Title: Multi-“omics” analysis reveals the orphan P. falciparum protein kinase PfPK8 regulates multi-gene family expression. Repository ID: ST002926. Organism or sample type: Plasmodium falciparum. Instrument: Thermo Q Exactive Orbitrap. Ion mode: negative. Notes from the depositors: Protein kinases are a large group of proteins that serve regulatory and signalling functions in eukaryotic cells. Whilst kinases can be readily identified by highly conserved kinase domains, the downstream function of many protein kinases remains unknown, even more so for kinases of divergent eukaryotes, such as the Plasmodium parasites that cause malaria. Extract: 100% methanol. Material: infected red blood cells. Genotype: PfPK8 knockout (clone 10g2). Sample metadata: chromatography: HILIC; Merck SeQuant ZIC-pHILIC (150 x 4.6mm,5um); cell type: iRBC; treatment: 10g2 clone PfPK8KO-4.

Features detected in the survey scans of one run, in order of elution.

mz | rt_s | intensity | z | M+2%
779.571 | 321 | 5.1e4 | - | -
342.187 | 321 | 5.0e4 | - | -
255.261 | 322 | 1.4e5 | - | -
208.096 | 322 | 9.5e4 | - | -
112.993 | 323 | 1.6e5 | - | -
341.183 | 324 | 2.3e5 | - | -
830.589 | 324 | 6.1e4 | - | -
314.079 | 326 | 1.8e5 | - | -
91.022 | 326 | 1.5e5 | - | -
315.076 | 326 | 1.3e5 | - | -
112.999 | 326 | 5.2e4 | - | -
185.082 | 326 | 4.6e4 | - | -
392.761 | 330 | 8.1e4 | - | -
809.576 | 330 | 6.5e4 | - | -
413.198 | 330 | 5.8e4 | - | -
1014.783 | 330 | 5.6e4 | - | -
95.954 | 331 | 4.6e4 | - | -
112.979 | 331 | 1.1e5 | - | -
267.233 | 331 | 5.0e4 | - | -
87.618 | 332 | 5.2e4 | - | -
187.109 | 333 | 1.9e5 | - | -
138.056 | 333 | 1.4e5 | - | -
283.297 | 333 | 1.1e5 | - | -
666.540 | 333 | 8.8e4 | - | -
85.029 | 333 | 5.7e4 | - | -
217.119 | 334 | 2.7e5 | - | -
824.591 | 334 | 6.9e4 | - | -
119.050 | 334 | 6.1e4 | - | -
732.549 | 334 | 5.2e4 | - | -
258.135 | 335 | 1.1e5 | - | -
373.172 | 335 | 9.3e4 | - | -
832.602 | 335 | 7.0e4 | - | -
300.044 | 335 | 5.8e4 | - | -
134.865 | 335 | 5.1e4 | - | -
279.124 | 336 | 6.2e4 | - | -
112.977 | 337 | 1.8e5 | - | -
112.993 | 338 | 1.9e5 | - | -
283.222 | 338 | 5.7e4 | - | -
255.268 | 339 | 6.7e4 | - | -
282.280 | 340 | 4.8e4 | - | -
832.577 | 341 | 8.3e4 | - | -
379.754 | 341 | 6.7e4 | - | -
94.292 | 341 | 5.1e4 | - | -
281.265 | 341 | 4.8e4 | - | -
91.022 | 342 | 1.6e5 | - | -
834.520 | 342 | 1.3e5 | - | -
758.571 | 342 | 7.6e4 | - | -
886.554 | 342 | 6.9e4 | - | -
871.588 | 342 | 6.3e4 | - | -
437.168 | 342 | 6.3e4 | - | -
144.975 | 346 | 4.9e4 | - | -
187.007 | 346 | 5.4e4 | - | -
729.527 | 348 | 5.6e4 | - | -
283.290 | 349 | 5.1e4 | - | -
444.210 | 349 | 4.6e4 | - | -
341.147 | 350 | 8.3e4 | - | -
383.176 | 351 | 1.5e5 | - | -
105.038 | 352 | 6.7e4 | - | -
727.517 | 353 | 5.0e4 | - | -
112.993 | 354 | 1.6e5 | - | -
112.975 | 354 | 9.0e4 | - | -
213.124 | 354 | 8.9e4 | - | -
190.583 | 355 | 8.9e4 | - | -
613.389 | 357 | 6.4e4 | 1 | -
91.022 | 358 | 1.6e5 | - | -
237.080 | 362 | 4.8e4 | - | -
255.243 | 362 | 7.5e4 | - | -
727.517 | 362 | 4.6e4 | - | -
112.998 | 363 | 5.3e4 | - | -
91.022 | 364 | 1.4e5 | - | -
112.976 | 364 | 1.3e5 | - | -
380.254 | 365 | 4.6e4 | - | -
119.050 | 369 | 7.3e4 | - | -
728.525 | 369 | 7.0e4 | - | -
832.601 | 369 | 4.9e4 | - | -
99.009 | 369 | 4.8e4 | - | -
824.596 | 370 | 6.2e4 | - | -
94.292 | 370 | 4.7e4 | - | -
769.558 | 374 | 8.1e4 | - | -
112.993 | 376 | 1.7e5 | - | -
136.040 | 376 | 8.4e4 | - | -
116.960 | 376 | 7.1e4 | - | -
161.046 | 376 | 4.8e4 | - | -
732.549 | 376 | 5.7e4 | - | -
777.561 | 379 | 4.8e4 | - | -
130.051 | 383 | 6.5e4 | - | -
354.052 | 384 | 6.7e4 | - | -
332.146 | 385 | 1.2e5 | - | -
112.977 | 386 | 1.6e5 | - | -
438.236 | 388 | 8.7e4 | - | -
729.525 | 389 | 5.0e4 | - | -
416.187 | 390 | 1.2e5 | - | -
312.266 | 391 | 8.3e4 | - | -
168.082 | 396 | 4.6e4 | - | -
87.730 | 398 | 6.0e4 | - | -
190.583 | 399 | 4.7e4 | - | -
185.112 | 400 | 1.4e5 | - | -
719.535 | 401 | 9.4e4 | - | -
704.520 | 401 | 4.7e4 | - | -
728.523 | 402 | 7.2e4 | - | -
850.549 | 408 | 5.9e4 | - | -
149.082 | 409 | 5.1e4 | - | -
888.568 | 409 | 4.8e4 | - | -
814.554 | 410 | 4.9e4 | - | -
178.095 | 410 | 4.7e4 | - | -
405.768 | 411 | 6.7e4 | - | -
166.040 | 411 | 5.0e4 | - | -
528.268 | 411 | 4.8e4 | - | -
112.977 | 414 | 1.6e5 | - | -
731.543 | 414 | 1.6e5 | - | -
911.565 | 414 | 9.9e4 | - | -
886.553 | 414 | 8.1e4 | - | -
877.580 | 414 | 5.3e4 | - | -
243.124 | 414 | 4.9e4 | - | -
112.993 | 414 | 1.7e5 | - | -
883.535 | 414 | 6.0e4 | - | -
391.753 | 414 | 5.8e4 | - | -
114.990 | 414 | 4.7e4 | - | -
746.562 | 415 | 3.5e5 | - | -
833.517 | 415 | 1.1e5 | - | -
103.015 | 415 | 5.8e4 | - | -
780.539 | 415 | 5.4e4 | - | -
737.496 | 416 | 5.8e4 | - | -
808.508 | 417 | 1.1e5 | - | -
834.521 | 418 | 2.1e5 | - | -
885.549 | 418 | 1.5e5 | - | -
87.730 | 419 | 6.5e4 | - | -
405.768 | 420 | 5.1e4 | - | -
283.239 | 422 | 4.6e4 | - | -
193.072 | 424 | 5.4e4 | - | -
416.761 | 424 | 4.8e4 | - | -
112.994 | 425 | 1.6e5 | - | -
791.543 | 425 | 1.1e5 | - | -
887.563 | 425 | 9.1e4 | - | -
838.555 | 426 | 1.3e5 | 1 | -
404.761 | 426 | 1.2e5 | - | -
859.534 | 427 | 1.9e5 | - | -
700.499 | 427 | 5.8e4 | - | -
248.080 | 428 | 5.2e4 | - | -
849.547 | 429 | 1.1e5 | - | -
393.263 | 429 | 1.0e5 | - | -
837.543 | 430 | 2.1e5 | - | -
758.498 | 430 | 7.8e4 | - | -
91.022 | 431 | 2.0e5 | - | -
690.507 | 432 | 1.8e5 | - | -
112.979 | 432 | 1.2e5 | - | -
860.537 | 432 | 1.1e5 | - | -
87.615 | 432 | 5.3e4 | - | -
784.514 | 433 | 3.2e5 | 1 | -
812.542 | 433 | 2.6e5 | 1 | -
87.618 | 433 | 1.8e5 | - | -
95.954 | 433 | 1.5e5 | - | -
674.484 | 433 | 1.1e5 | - | -
112.975 | 433 | 1.1e5 | - | -
809.515 | 433 | 9.1e4 | - | -
96.066 | 433 | 7.3e4 | - | -
405.262 | 433 | 7.1e4 | - | -
782.497 | 433 | 6.7e4 | - | -
850.549 | 433 | 6.2e4 | - | -
391.753 | 433 | 6.2e4 | 2 | -
92.840 | 433 | 4.8e4 | - | -
95.951 | 433 | 4.7e4 | - | -
380.254 | 435 | 5.0e4 | - | -
227.225 | 436 | 6.0e4 | - | -
353.049 | 437 | 3.8e5 | 1 | -
392.761 | 437 | 1.9e5 | - | -
700.501 | 437 | 6.4e4 | - | -
145.051 | 437 | 6.1e4 | - | -
255.260 | 437 | 5.3e4 | - | -
379.753 | 438 | 1.3e5 | - | -
87.730 | 438 | 7.9e4 | - | -
528.268 | 438 | 6.4e4 | - | -
704.521 | 438 | 5.4e4 | - | -
770.567 | 438 | 4.7e4 | - | -
849.546 | 439 | 1.0e5 | - | -
103.999 | 439 | 5.6e4 | - | -
759.501 | 439 | 4.7e4 | - | -
691.511 | 441 | 6.7e4 | - | -
193.123 | 442 | 5.9e4 | - | -
112.977 | 444 | 1.8e5 | - | -
112.996 | 444 | 8.8e4 | - | -
112.979 | 445 | 1.3e5 | - | -
178.051 | 447 | 5.3e4 | - | -
283.239 | 448 | 4.8e4 | - | -
675.491 | 449 | 5.4e4 | 1 | -
248.080 | 452 | 8.7e4 | - | -
277.144 | 453 | 7.4e4 | - | -
877.693 | 454 | 1.2e5 | 1 | -
647.466 | 454 | 5.7e4 | - | -
297.153 | 454 | 4.9e4 | - | -
311.169 | 455 | 1.7e5 | - | -
158.127 | 455 | 6.4e4 | - | -
726.581 | 455 | 5.5e4 | - | -
250.145 | 455 | 4.8e4 | - | -
701.511 | 456 | 1.8e5 | - | -
236.105 | 456 | 9.2e4 | - | -
129.019 | 456 | 8.5e4 | - | -
135.971 | 456 | 5.0e4 | - | -
327.181 | 456 | 4.7e4 | - | -
227.177 | 457 | 1.1e5 | - | -
257.239 | 457 | 9.1e4 | - | -
901.702 | 457 | 5.7e4 | - | -
227.211 | 457 | 5.5e4 | - | -
227.232 | 457 | 5.5e4 | - | -
462.247 | 457 | 5.2e4 | - | -
673.481 | 457 | 2.4e5 | - | -
871.655 | 457 | 1.5e5 | - | -
185.155 | 457 | 8.4e4 | - | -
215.165 | 457 | 6.4e4 | - | -
435.227 | 457 | 5.4e4 | - | -
285.271 | 457 | 5.4e4 | - | -
280.236 | 457 | 4.7e4 | - | -
269.212 | 458 | 7.2e4 | - | -
405.768 | 458 | 5.8e4 | - | -
845.640 | 459 | 1.0e5 | - | -
213.186 | 459 | 9.6e4 | - | -
227.225 | 459 | 8.2e4 | - | -
255.261 | 459 | 6.6e4 | - | -
861.673 | 459 | 6.4e4 | - | -
115.004 | 459 | 5.5e4 | - | -
163.076 | 459 | 5.4e4 | - | -
211.134 | 459 | 5.3e4 | - | -
97.077 | 459 | 5.1e4 | - | -
281.139 | 459 | 4.7e4 | - | -
847.656 | 460 | 3.2e5 | 1 | -
229.208 | 460 | 7.9e4 | - | -
243.171 | 460 | 7.1e4 | - | -
269.103 | 460 | 6.0e4 | - | -
98.967 | 460 | 5.5e4 | - | -
887.687 | 460 | 5.1e4 | - | -
310.202 | 461 | 1.2e5 | - | -
400.253 | 461 | 1.1e5 | - | -
182.989 | 461 | 8.5e4 | - | -
450.258 | 461 | 8.0e4 | - | -
872.659 | 461 | 7.6e4 | - | -
205.867 | 461 | 7.0e4 | - | -
209.095 | 461 | 5.8e4 | - | -
107.996 | 461 | 5.8e4 | - | -
146.908 | 461 | 5.4e4 | - | -
155.091 | 461 | 5.0e4 | - | -
241.181 | 461 | 4.8e4 | - | -
112.994 | 462 | 2.2e5 | - | -
475.305 | 462 | 9.5e4 | - | -
100.040 | 462 | 7.9e4 | - | -
642.487 | 462 | 6.7e4 | - | -
197.118 | 462 | 5.8e4 | - | -
271.228 | 462 | 5.2e4 | - | -
321.219 | 462 | 4.9e4 | - | -
216.096 | 462 | 4.8e4 | - | -
195.150 | 462 | 4.8e4 | - | -
173.082 | 463 | 4.2e5 | - | -
791.597 | 463 | 2.8e5 | 1 | 22
749.545 | 463 | 2.7e5 | - | -
761.544 | 463 | 2.6e5 | - | -
448.230 | 463 | 1.1e5 | - | -
367.224 | 463 | 1.1e5 | - | -
297.243 | 463 | 1.0e5 | - | -
153.092 | 463 | 9.8e4 | - | -
259.118 | 463 | 9.0e4 | - | -
265.147 | 463 | 8.0e4 | - | -
329.161 | 463 | 5.8e4 | - | -
751.550 | 463 | 5.5e4 | - | -
126.905 | 463 | 5.0e4 | - | -
167.035 | 463 | 4.6e4 | - | -
735.530 | 464 | 3.0e5 | - | -
127.051 | 464 | 2.5e5 | - | -
616.467 | 464 | 2.0e5 | 1 | -
421.210 | 464 | 1.8e5 | - | -
155.108 | 464 | 1.7e5 | - | -
777.575 | 464 | 1.5e5 | 1 | -
135.945 | 464 | 1.4e5 | - | -
747.567 | 464 | 1.2e5 | - | -
860.610 | 464 | 1.1e5 | - | -
255.197 | 464 | 1.0e5 | - | -
255.124 | 464 | 9.9e4 | - | -
149.061 | 464 | 9.4e4 | - | -
313.238 | 464 | 9.2e4 | - | -
215.056 | 464 | 8.7e4 | - | -
163.123 | 464 | 8.6e4 | - | -
187.098 | 465 | 3.6e5 | - | -
171.139 | 465 | 3.4e5 | - | -
257.140 | 465 | 2.3e5 | - | -
112.978 | 465 | 2.1e5 | - | -
197.082 | 465 | 1.8e5 | - | -
225.113 | 465 | 1.6e5 | - | -
201.113 | 465 | 1.6e5 | - | -
155.071 | 465 | 1.4e5 | - | -
243.124 | 465 | 1.4e5 | - | -
271.119 | 465 | 1.3e5 | - | -
311.235 | 465 | 1.3e5 | - | -
183.103 | 465 | 1.3e5 | - | -
257.103 | 465 | 1.3e5 | - | -
312.229 | 465 | 1.3e5 | - | -
501.328 | 465 | 1.2e5 | 1 | -
619.288 | 465 | 1.2e5 | - | -
213.150 | 465 | 9.8e4 | - | -
327.253 | 465 | 9.6e4 | - | -
183.066 | 465 | 9.5e4 | - | -
113.072 | 465 | 9.5e4 | - | -
221.155 | 465 | 9.3e4 | - | -
167.071 | 465 | 9.0e4 | - | -
342.140 | 465 | 8.6e4 | - | -
301.129 | 465 | 7.9e4 | - | -
255.087 | 465 | 7.7e4 | - | -
176.021 | 466 | 4.2e5 | - | -
173.045 | 466 | 3.5e5 | - | -
241.108 | 466 | 3.2e5 | - | -
149.108 | 466 | 2.4e5 | - | -
169.087 | 466 | 2.4e5 | - | -
185.119 | 466 | 2.1e5 | - | -
125.061 | 466 | 2.1e5 | - | -
187.134 | 466 | 2.0e5 | - | -
313.213 | 466 | 2.0e5 | - | -
464.314 | 466 | 1.9e5 | - | -
299.222 | 466 | 1.9e5 | - | -
156.116 | 466 | 1.5e5 | - | -
231.124 | 466 | 1.5e5 | - | -
135.045 | 466 | 1.3e5 | - | -
243.087 | 466 | 1.3e5 | - | -
580.325 | 466 | 1.3e5 | - | -
141.092 | 466 | 1.2e5 | - | -
239.140 | 466 | 1.2e5 | - | -
211.098 | 466 | 1.2e5 | - | -
529.325 | 466 | 1.2e5 | - | -
553.397 | 466 | 1.1e5 | - | -
522.284 | 467 | 4.6e5 | 1 | -
476.278 | 467 | 4.6e5 | - | -
152.072 | 467 | 4.5e5 | - | -
145.087 | 467 | 4.3e5 | - | -
270.182 | 467 | 4.3e5 | - | -
285.207 | 467 | 4.2e5 | - | -
159.103 | 467 | 4.1e5 | - | -
468.306 | 467 | 3.9e5 | 1 | -
411.274 | 467 | 3.9e5 | - | -
227.093 | 467 | 3.8e5 | - | -
482.328 | 467 | 3.5e5 | 2 | -
468.244 | 467 | 3.5e5 | - | -
135.092 | 467 | 3.4e5 | - | -
245.103 | 467 | 3.4e5 | - | -
585.304 | 467 | 3.4e5 | - | -
180.016 | 467 | 3.3e5 | - | -
113.024 | 467 | 3.3e5 | - | -
155.035 | 467 | 3.3e5 | - | -
143.082 | 467 | 3.3e5 | - | -
131.071 | 467 | 3.3e5 | - | -
482.255 | 467 | 3.2e5 | 1 | -
723.503 | 467 | 3.1e5 | - | -
456.238 | 467 | 3.1e5 | 2 | -
229.108 | 467 | 3.0e5 | - | -
199.061 | 467 | 3.0e5 | - | -
540.331 | 467 | 2.9e5 | - | -
666.916 | 467 | 2.9e5 | - | -
173.118 | 467 | 2.9e5 | - | -
341.208 | 467 | 2.8e5 | - | -
271.191 | 467 | 2.7e5 | - | -
169.051 | 467 | 2.7e5 | - | -
121.076 | 467 | 2.6e5 | - | -
455.323 | 467 | 2.5e5 | - | -
213.114 | 467 | 2.4e5 | - | -
965.663 | 467 | 2.3e5 | 1 | -
316.167 | 467 | 2.3e5 | - | -
500.278 | 467 | 2.3e5 | - | -
465.309 | 467 | 2.2e5 | - | -
113.061 | 467 | 2.2e5 | - | -
208.061 | 467 | 2.2e5 | - | -
217.108 | 467 | 2.1e5 | - | -
286.177 | 467 | 2.1e5 | - | -
472.738 | 467 | 2.0e5 | - | -
524.359 | 467 | 2.0e5 | - | -
542.346 | 467 | 2.0e5 | - | -
228.160 | 467 | 2.0e5 | - | -
152.018 | 467 | 2.0e5 | - | -
513.831 | 467 | 1.9e5 | - | -
471.317 | 467 | 1.9e5 | - | -
211.145 | 467 | 1.8e5 | - | -
281.152 | 467 | 1.8e5 | - | -
238.072 | 467 | 1.8e5 | - | -
325.184 | 467 | 1.7e5 | - | -
273.098 | 467 | 1.1e5 | - | -
436.283 | 467 | 1.1e5 | - | -
110.025 | 467 | 9.7e4 | - | -
203.092 | 467 | 9.6e4 | - | -
453.308 | 467 | 9.1e4 | - | -
156.067 | 467 | 7.9e4 | - | -
666.483 | 467 | 7.8e4 | - | -
575.290 | 467 | 7.7e4 | - | -
175.061 | 467 | 5.6e4 | - | -
231.135 | 468 | 4.7e5 | - | -
122.025 | 468 | 4.6e5 | - | -
469.247 | 468 | 4.6e5 | 2 | -
296.083 | 468 | 4.4e5 | - | -
121.041 | 468 | 4.3e5 | - | -
228.124 | 468 | 4.2e5 | - | -
243.160 | 468 | 4.1e5 | - | -
170.082 | 468 | 4.1e5 | - | -
137.036 | 468 | 4.0e5 | - | -
431.252 | 468 | 4.0e5 | - | -
99.045 | 468 | 3.9e5 | - | -
142.100 | 468 | 3.9e5 | - | -
224.166 | 468 | 3.7e5 | - | -
